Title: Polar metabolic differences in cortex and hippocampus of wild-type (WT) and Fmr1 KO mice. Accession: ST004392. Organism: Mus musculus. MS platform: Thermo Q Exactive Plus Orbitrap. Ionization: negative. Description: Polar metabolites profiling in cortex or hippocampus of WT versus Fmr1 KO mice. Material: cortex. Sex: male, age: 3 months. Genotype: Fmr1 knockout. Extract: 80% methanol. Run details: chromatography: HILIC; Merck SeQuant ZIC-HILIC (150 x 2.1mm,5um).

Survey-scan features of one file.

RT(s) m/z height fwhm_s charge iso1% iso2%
426 145.061 5.6e4 37 - - -
426 121.051 4.9e4 6 - - -
426 351.074 4.9e4 17 1 14 -
426 157.051 4.9e4 16 - - -
426 81.044 4.4e4 32 - - -
426 175.061 3.8e4 7 - - -
426 113.034 3.5e4 23 - - -
426 93.008 3.4e4 10 - - -
426 255.035 3.3e4 14 - - -
426 311.116 2.9e4 13 - - -
428 403.556 6.3e4 22 2 28 -
428 304.080 5.3e4 16 - - -
428 138.019 4.3e4 118 - - -
428 141.066 4.2e4 19 - - -
428 222.044 3.4e4 7 - - -
428 246.109 3.2e4 23 - - -
428 215.056 2.8e4 14 - - -
428 326.062 3.9e4 16 - - -
429 122.975 9.9e4 87 - - -
429 283.068 8.7e4 19 1 13 -
429 199.097 2.9e4 116 - - -
431 175.072 1.2e5 27 - - -
431 159.077 1.1e5 17 - - -
431 189.040 1.1e5 17 - - -
431 196.028 1.0e5 37 - - -
431 198.954 6.3e4 113 - - -
431 429.152 5.4e4 52 1 28 -
432 89.020 4.5e4 9 - - -
433 182.996 2.2e5 33 - - -
433 144.066 3.6e4 27 - - -
435 147.029 2.9e5 11 - - -
435 205.082 9.4e4 20 - - -
435 378.105 8.3e4 22 1 20 -
435 225.038 7.2e4 11 - - -
435 295.084 6.7e4 14 - - -
435 244.130 6.3e4 16 1 17 -
435 262.130 5.9e4 13 - - -
435 124.006 4.0e4 50 - - -
435 132.065 3.9e4 23 - - -
436 222.098 2.6e5 17 - - -
436 158.118 9.5e4 19 - - -
436 141.016 6.7e4 16 - - -
436 160.097 6.5e4 16 - - -
436 144.102 4.5e4 20 - - -
436 241.094 3.8e4 19 - - -
436 135.023 3.7e4 6 - - -
436 131.081 3.4e4 14 - - -
436 96.984 3.1e4 81 - - -
436 102.027 2.9e4 14 - - -
436 114.018 2.9e4 26 - - -
438 73.028 1.3e5 30 - - -
438 347.110 6.8e4 11 - - -
438 132.029 6.1e4 22 - - -
438 89.020 4.8e4 7 - - -
438 171.077 4.7e4 17 - - -
438 99.044 3.5e4 20 - - -
439 195.074 5.8e4 17 - - -
439 193.071 5.0e4 17 - - -
439 240.051 4.8e4 22 - - -
439 347.059 3.2e4 16 - - -
439 154.061 3.2e4 24 - - -
441 116.070 2.9e5 4 - - -
441 245.114 1.3e5 39 - - -
441 164.038 7.8e4 16 - - -
441 167.012 4.9e4 19 - - -
441 387.164 4.0e4 21 1 16 -
441 246.981 3.1e4 10 - - -
442 144.029 3.3e4 22 - - -
442 755.168 3.1e4 12 - - -
442 175.061 3.0e4 17 - - -
442 327.057 2.9e5 17 - - -
443 115.075 2.3e5 100 - - -
443 75.007 2.3e5 25 - - -
443 305.081 5.9e4 19 - - -
443 243.062 4.9e4 16 - - -
445 238.007 8.2e4 15 - - -
445 118.040 3.8e4 9 - - -
446 121.028 2.7e5 6 - - -
446 239.003 2.3e5 17 - - -
446 316.981 1.4e5 16 - - -
446 288.056 8.7e4 16 1 12 -
446 137.033 8.6e4 22 - - -
446 334.992 8.4e4 16 - - -
446 89.020 4.2e4 9 - - -
446 122.966 3.7e4 33 - - -
446 335.043 3.2e4 14 - - -
446 188.939 3.2e4 23 - - -
447 574.085 1.3e5 20 - - -
448 279.053 7.5e4 13 - - -
448 285.536 1.1e5 19 2 26 -
449 107.035 2.4e5 10 - - -
449 594.063 2.0e5 16 1 19 -
449 132.056 1.3e5 10 - - -
449 323.079 1.1e5 14 1 21 -
449 121.051 4.9e4 9 - - -
449 616.045 4.5e4 13 1 25 -
449 157.050 4.1e4 23 - - -
449 315.985 3.6e4 17 - - -
449 361.007 3.4e4 20 - - -
449 202.072 3.2e4 10 - - -
